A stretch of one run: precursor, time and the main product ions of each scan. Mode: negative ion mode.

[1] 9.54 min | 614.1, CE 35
mz: [311.1, 466.6, 468.0, 524.8, 544.9, 567.8, 569.6, 570.7, 588.7, 590.6, 591.2, 596.0]
abundance: [21, 19, 24, 28, 23, 59, 77, 37, 41, 16, 73, 100]

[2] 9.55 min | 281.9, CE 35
mz: [236.0, 237.9, 246.0, 253.3, 263.9]
abundance: [100, 14, 5, 3, 8]

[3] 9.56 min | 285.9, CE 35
mz: [239.9, 241.9]
abundance: [100, 5]

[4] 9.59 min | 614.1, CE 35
mz: [481.8, 540.9, 551.7, 568.0, 569.4, 583.2, 587.9, 596.7]
abundance: [100, 19, 52, 41, 28, 50, 24, 13]

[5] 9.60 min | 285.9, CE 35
mz: [240.0, 241.9, 267.8]
abundance: [100, 4, 3]

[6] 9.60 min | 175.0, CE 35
mz: [130.9, 146.9]
abundance: [100, 20]

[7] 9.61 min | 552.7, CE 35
mz: [405.7, 491.7, 506.3, 507.0, 509.3, 514.4, 534.6, 537.1, 544.5]
abundance: [18, 61, 4, 43, 7, 8, 100, 6, 54]

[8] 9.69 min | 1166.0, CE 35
mz: [805.9, 1006.0]
abundance: [3, 100]

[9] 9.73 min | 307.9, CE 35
mz: [215.9, 217.7, 235.8, 262.0, 263.8]
abundance: [24, 3, 6, 8, 100]

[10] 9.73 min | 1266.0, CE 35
mz: [993.6, 1005.9, 1106.2]
abundance: [11, 35, 100]

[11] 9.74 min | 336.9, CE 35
mz: [146.8, 191.0, 225.2, 251.8, 262.9, 291.0, 292.8, 319.0]
abundance: [30, 64, 6, 5, 7, 14, 100, 6]

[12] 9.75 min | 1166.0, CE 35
mz: [906.0, 1006.0]
abundance: [14, 100]

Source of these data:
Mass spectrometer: LTQ-FT (Thermo Fisher Scientific)
Sample: blank or medium control
Study: LC-MS analysis of parsley
Repository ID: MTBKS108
